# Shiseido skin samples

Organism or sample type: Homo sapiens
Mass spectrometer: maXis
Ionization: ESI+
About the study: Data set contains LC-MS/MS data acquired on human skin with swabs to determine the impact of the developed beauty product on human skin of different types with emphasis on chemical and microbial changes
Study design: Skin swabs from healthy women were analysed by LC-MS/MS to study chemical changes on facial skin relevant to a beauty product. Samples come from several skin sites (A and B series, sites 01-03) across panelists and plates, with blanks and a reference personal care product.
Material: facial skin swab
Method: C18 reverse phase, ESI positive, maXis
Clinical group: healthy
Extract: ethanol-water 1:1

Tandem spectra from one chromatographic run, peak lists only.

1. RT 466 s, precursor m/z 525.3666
strong (>30%): 523.3655
medium (5-30%): 522.9633 505.1595 499.8264 483.2238 481.2567 459.8447 449.8186 412.2673 391.3489 390.8366 373.3232 339.2878 313.2069 245.1324 240.9140 232.1332 173.1155 125.0901
weak (<5%): 511.1783

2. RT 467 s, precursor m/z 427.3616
strong (>30%): 427.3672 367.3376 153.1001
medium (5-30%): 425.3783 422.7449 393.8000 382.3528 372.7820 356.8786 284.1990 229.1963 213.8728 189.1683 189.0454 179.1830 177.1650 149.1291 147.1186 135.1192 120.0856 110.0942 109.1134

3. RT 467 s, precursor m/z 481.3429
strong (>30%): 481.3499 479.3455 478.3747 419.1431
medium (5-30%): 478.8543 463.2247 436.7000 432.7119 384.3232 365.1051 346.7837 341.2296 303.0256 299.2601 283.2606 195.1489 189.0910 177.1315

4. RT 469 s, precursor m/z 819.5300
strong (>30%): 817.6330 816.5733 810.0414 804.9890 790.4955 789.4978 783.4536 747.4886 647.3828 587.4166 571.4368 525.2703 506.3478 500.2596 390.1774 199.1662 194.0929 171.1391 99.9870
medium (5-30%): 648.3987 462.8171 229.2079

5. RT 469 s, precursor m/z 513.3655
strong (>30%): 511.2887 510.3391 502.1953 493.7106 478.9786 464.3392 403.2966 391.1937 353.1837 338.3388 328.0334 327.0559 314.1098 299.2494 298.2169 233.1620
medium (5-30%): 475.3184

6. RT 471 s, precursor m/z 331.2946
strong (>30%): 323.2271 314.3009 313.2916 312.2738 310.7323 309.0492 296.2662 274.0984 215.1431 162.9066 145.1116 136.0833 117.0726
medium (5-30%): 329.1497 170.1598

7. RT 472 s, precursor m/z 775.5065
strong (>30%): 775.5175
weak (<5%): 772.5887 768.0970 745.4691 704.4757 694.9833 676.4836 673.4424 652.0237 631.4033 606.3912 603.3901 603.3074 493.2617 448.8204 367.3707 321.2367 317.8520 284.2594 242.9961 182.0706 171.1354

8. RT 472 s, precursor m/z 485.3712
strong (>30%): 481.3598 467.3409 451.3448 450.7204 450.3437 446.0804 420.8022 405.2635 401.7969 317.2141 266.8511 263.9592 245.0130 123.0550
medium (5-30%): 483.4322 458.3158 420.9504 230.2032 176.8418

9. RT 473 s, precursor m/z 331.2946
strong (>30%): 329.1888 314.3009 313.3050 311.8737 295.2845 287.6900 232.0394 219.1150 193.1272 188.1107 180.9085 99.1183 95.0125 93.0363

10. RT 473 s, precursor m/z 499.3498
strong (>30%): 499.3554 497.3416
medium (5-30%): 496.3211 484.9655 482.7058 481.3827 441.3666 434.7369 425.3241 402.2977 388.8381 339.2997 315.2172 313.2998 298.2645 216.9319 168.0446
weak (<5%): 309.6862

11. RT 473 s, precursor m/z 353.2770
strong (>30%): 347.4184 333.8391 333.2997 331.2978 313.2898 276.8730 265.2553 98.9827
medium (5-30%): 351.3443 331.8717

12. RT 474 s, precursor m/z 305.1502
strong (>30%): 303.1599 285.9673 269.8938 265.8902 263.8820 252.2960 241.0296 237.0534 185.8872 172.1090 142.9980

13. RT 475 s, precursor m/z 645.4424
strong (>30%): 643.4395
medium (5-30%): 642.9249
weak (<5%): 641.7339 566.5615 251.0766

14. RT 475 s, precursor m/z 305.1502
strong (>30%): 305.1526
medium (5-30%): 280.9029 271.2106 211.8930 163.0258

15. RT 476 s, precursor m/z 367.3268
strong (>30%): 365.2884 365.2688 365.2372 324.3257 319.2639 275.2752 267.1956 249.2629 201.1636 199.1426 177.1754 173.1324 157.0969 147.1155 144.0893 109.1007 97.1031 82.0728
medium (5-30%): 326.7919 235.0802 159.1116 131.0901

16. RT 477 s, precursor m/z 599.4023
strong (>30%): 597.7496 597.3741 587.0237 555.4515 553.1693 548.7528 531.3713 463.7915 444.7260 398.2725 390.8372 382.2824 361.0442 333.1292 285.1328 284.7945 283.1658 279.1297 245.8457 204.1002 177.1600 147.0645

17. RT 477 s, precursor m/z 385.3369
strong (>30%): 385.3424 316.1941 208.2127 201.1195 121.1023 119.0830 109.0981
medium (5-30%): 383.4436 368.3602 367.3429 324.3215 257.2188 255.2101 191.1389 175.1532 174.1570 174.0697

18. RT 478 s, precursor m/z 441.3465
strong (>30%): 439.5033 422.9732 422.8083 402.8102 397.1682 382.7580 355.1153 342.7851 310.2331 288.2369 153.0879 115.0751 111.0445
medium (5-30%): 435.7008

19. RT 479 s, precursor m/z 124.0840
strong (>30%): 124.0856
medium (5-30%): 124.1119 124.0350
weak (<5%): 123.0551

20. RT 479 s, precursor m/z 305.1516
strong (>30%): 305.1543
medium (5-30%): 289.1334 263.8954 247.1686 215.0664 212.2382 184.8853 181.9210
weak (<5%): 281.8879 264.1012 228.9986 162.8999

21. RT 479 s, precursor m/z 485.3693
strong (>30%): 483.3629 483.0196 482.4488 480.6761 467.2286 368.8494 368.2806 360.8476 352.3201 327.2503 270.9137 268.2809
medium (5-30%): 483.3116 313.0335 312.1316 285.2807

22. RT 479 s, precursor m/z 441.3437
strong (>30%): 439.3367 438.5235 422.7361 414.3687 380.3874 329.2228 323.3258 284.8023 95.0506

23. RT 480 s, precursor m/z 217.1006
strong (>30%): 200.9222 105.0366

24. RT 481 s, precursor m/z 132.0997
strong (>30%): 132.1015 109.0177 89.0004 87.0979
medium (5-30%): 117.9575 116.9704

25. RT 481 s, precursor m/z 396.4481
strong (>30%): 396.4539
medium (5-30%): 353.3654 346.2857 296.2860 250.7686
weak (<5%): 379.8131 373.8133 273.2530 214.2489

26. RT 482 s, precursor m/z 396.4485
strong (>30%): 394.2951 352.8362 341.2029 313.1172 279.0504 276.2018 236.0881 229.2781 228.2616 215.0843 214.2484 203.1716 148.9611

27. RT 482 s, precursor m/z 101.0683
strong (>30%): 101.0692
medium (5-30%): 85.0281

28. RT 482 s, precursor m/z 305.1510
strong (>30%): 286.9430 286.9084 265.8940 262.8890 262.1305 258.8795 255.9993 239.0150 234.8997 185.9939 115.9639
medium (5-30%): 242.0043

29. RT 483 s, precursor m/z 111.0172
strong (>30%): 107.0330 106.0207 100.0159 98.0080 97.0080 88.0030
medium (5-30%): 108.9625

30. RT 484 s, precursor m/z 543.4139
strong (>30%): 543.4182
medium (5-30%): 540.4409 540.3246 530.8364 528.4637 523.4491 523.1790 392.8136 363.8265 359.3057 350.2744 334.2290 332.2354 320.2415 302.1787 256.8860 247.9598 245.1354 231.1392 198.2419 191.1237
weak (<5%): 288.2567

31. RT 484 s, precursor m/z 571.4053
strong (>30%): 569.3837 553.4905 531.8066 515.7590 503.2961 492.2366 480.8578 478.7884 458.7863 442.3947 438.8513 417.1837 406.1913 404.1055 385.2037 326.0945 313.3179 273.1788 229.9220 190.8952 183.0613 172.9864

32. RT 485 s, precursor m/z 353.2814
strong (>30%): 331.3034 314.2959 113.0760 101.0413
medium (5-30%): 351.2789 351.1452 337.2056 335.2280 332.3115 329.8811 313.8739 313.2865 308.9045 305.0781 273.1019 125.1296

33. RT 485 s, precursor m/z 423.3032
strong (>30%): 421.3014 382.3655 307.1889 306.9736 258.8870 229.1183 182.0673 178.9463 173.0571
medium (5-30%): 388.8344 282.0238 140.0645

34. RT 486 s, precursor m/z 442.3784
strong (>30%): 442.3782 299.2729 298.2750 270.2416 242.2096
medium (5-30%): 406.3404 380.3820 300.2648 288.2544 284.8077 273.2176 272.2440 255.2228 244.2274 243.2088 180.9147 177.1588 165.0063
weak (<5%): 428.9919 271.2454 242.0324

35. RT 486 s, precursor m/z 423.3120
strong (>30%): 419.2260 398.2267 388.0495 378.8530 376.8877 242.8453 220.9315 187.1506

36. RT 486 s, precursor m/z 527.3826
strong (>30%): 524.3500 489.3715 482.8024 479.7115 451.4794 445.2857 387.1739 347.1992 305.0787 233.0678 211.0029 109.1019

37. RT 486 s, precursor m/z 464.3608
strong (>30%): 298.2756
medium (5-30%): 445.7740 361.0228 340.1790 299.2780 283.2896 271.2289 262.9156 242.2066 223.0616 214.1832 107.9691
weak (<5%): 415.3079 203.0596

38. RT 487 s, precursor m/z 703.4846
strong (>30%): 703.4941
medium (5-30%): 701.4828 423.3232 80.9481
weak (<5%): 700.9301 700.4650 657.5080 655.8881 630.8456 617.4041 612.6624 581.8873 503.3859 473.3175 356.1610 318.0514 315.2699 270.1120 191.1392 145.0717 126.1295 109.0991

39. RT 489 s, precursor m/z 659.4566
strong (>30%): 657.4518 251.0427 216.1402
medium (5-30%): 657.6936 621.6946 615.7717 596.7957 575.7630 559.9525 502.2834 487.3113 479.7461 460.3141 425.0501 424.2831 420.2424 407.1976 359.1044 299.2685 259.1610 217.1929 137.0936

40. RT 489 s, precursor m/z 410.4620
strong (>30%): 408.1382 391.3262 345.0400 317.2032 283.2923 240.2672 228.2643 184.8889 174.0180

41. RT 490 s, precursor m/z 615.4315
strong (>30%): 613.4213 612.4563 598.0302 597.5674 585.4091 564.6605 540.7168 480.7584 476.8539 471.3259 406.8808 375.1921 361.1978 357.0719 351.0491 330.2365 313.2933 287.0034 240.0955 235.9112 215.0839 210.1116

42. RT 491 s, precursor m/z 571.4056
strong (>30%): 568.8710 568.4177 551.4421 550.5285 534.7252 505.3339 485.1199 463.2129 458.8362 453.4752 402.1206 377.1474 371.1642 322.8438 322.1373 311.2888 291.2406 231.0953 225.0774 207.0987 171.1414 103.0697

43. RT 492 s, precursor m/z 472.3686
strong (>30%): 472.3743
medium (5-30%): 470.3592 454.7134 454.3968 454.3692 381.9586 375.3388 370.2715 309.2086 284.8069 236.1609 224.1595 196.1315 177.1241 158.1102 95.0843
weak (<5%): 433.2267 320.8573 268.1849 160.9078

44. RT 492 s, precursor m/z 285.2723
strong (>30%): 279.9021 269.2550 261.8885 186.1228 148.1229
medium (5-30%): 281.8987 279.0197 263.0429 246.9117 240.9240 238.8690 229.0433 210.8749 192.8714

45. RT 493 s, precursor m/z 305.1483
strong (>30%): 303.1515 281.9009 262.8266
medium (5-30%): 262.7225 162.1613

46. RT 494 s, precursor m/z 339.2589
strong (>30%): 337.2322 337.1204 323.2886 314.0197 305.1691 184.8935 155.0653
medium (5-30%): 337.3328

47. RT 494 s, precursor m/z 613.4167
strong (>30%): 611.4395 610.4960 609.2424 602.7022 597.4435 594.4122 542.3981 515.3388 439.3405 427.2977 417.7755 398.2256 312.2991 300.0567 299.2010 276.9249 264.1989 261.1800 259.1516 213.1606 117.0930 115.0492

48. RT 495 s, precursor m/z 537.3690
strong (>30%): 535.5341 535.3858 534.3755 532.5270 488.3082 479.0716 467.3785 455.3763 453.6810 421.8777 364.9718 351.2988 339.3253 282.2786 178.9024 167.0979 166.9160 162.9128 85.9534 85.0986
medium (5-30%): 503.7545 479.3341

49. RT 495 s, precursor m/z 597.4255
strong (>30%): 597.4344
medium (5-30%): 594.9244 568.3960 544.4164 536.6779 533.3504 530.9785 525.3667 506.3019 505.2787 485.7253 436.2984 355.2175 341.1939 329.2969 327.2210 313.1316 299.1681 297.2772 195.0493 140.0647 107.0805

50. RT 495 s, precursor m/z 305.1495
strong (>30%): 303.3011 286.8217 280.8974 261.8910 246.8755 112.0491 106.1012

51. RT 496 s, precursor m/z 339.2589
strong (>30%): 337.0988 323.7863 320.0996 318.8604 303.3022 254.1663 228.9202 162.9147 125.1307
medium (5-30%): 270.8873 204.9035 166.1676

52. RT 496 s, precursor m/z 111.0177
strong (>30%): 111.0677 110.0736
medium (5-30%): 111.1521 110.9545

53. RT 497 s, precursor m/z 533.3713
strong (>30%): 531.8669 531.3604 444.7771 420.8207 357.3044 354.2168 276.1562 263.2037 195.0969 178.1126 177.1030 175.1254
medium (5-30%): 531.5422 514.9937 494.3477 455.3628 370.7834 332.8166 283.2563 251.1231 87.0499

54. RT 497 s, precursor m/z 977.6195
strong (>30%): 974.6411 973.6811 973.2663 941.6576 908.7252 843.0396 833.5372 819.5034 743.5704 739.5426 739.3548 736.1519 704.6479 673.4936 610.3660 437.8013 435.1179 387.7437 327.2958 312.3058 206.8879 175.1382

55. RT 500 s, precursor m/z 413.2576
strong (>30%): 411.3450
medium (5-30%): 411.4805 301.1405 229.0510 228.2655 214.2478 210.9687 189.0143 135.0072
weak (<5%): 409.0490

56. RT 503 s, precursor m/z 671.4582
strong (>30%): 671.4677
medium (5-30%): 669.4879 573.4021 478.2487 337.1060 283.2614
weak (<5%): 669.4483 668.7231 604.3530 589.3074 575.3800 524.7972 514.7184 482.6610 309.2766 261.1813 247.0471 243.0438 199.1622 182.9612 159.1377 117.0892

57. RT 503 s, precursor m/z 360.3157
strong (>30%): 360.3200
medium (5-30%): 325.8058 324.7977

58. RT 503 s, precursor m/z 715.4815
strong (>30%): 713.8580 713.6182 713.3901 712.9429 712.8085 712.5643 712.4655 696.5231 655.4207 630.3677 628.3608 576.6962 515.3291 425.3003 386.3448 335.3004 309.2752 233.1777 173.1590 163.0768 143.0702 89.0609

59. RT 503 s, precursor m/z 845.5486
strong (>30%): 845.5581
weak (<5%): 843.9377 843.2463 842.6365 842.2657 817.0416 801.3519 765.5844 749.5272 731.4328 701.4489 660.6885 631.2706 592.2795 451.6688 369.2240 291.2114 269.0567 263.1023 256.1974 196.8606 89.0588

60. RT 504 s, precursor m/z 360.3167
strong (>30%): 360.3206 190.9017 184.9264 163.0681
medium (5-30%): 335.8023 260.8134 226.9451 220.8607 184.8846 151.0902

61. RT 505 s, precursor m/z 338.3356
strong (>30%): 322.3138 315.9182 279.0194 261.2600 255.1073 254.8374 184.8890 170.1509 150.1407 135.1191 127.1092 101.0611 97.1012 95.0844
medium (5-30%): 277.0112 185.0596

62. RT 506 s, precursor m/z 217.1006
strong (>30%): 217.1043
medium (5-30%): 80.9519

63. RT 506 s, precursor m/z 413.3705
strong (>30%): 413.3763 411.4706 396.3716 213.1591 198.1867 162.8992 101.0719
medium (5-30%): 399.7828 395.3596 368.8719 362.3714 361.2345 361.0845 357.3462 284.8120 263.9881 107.9664
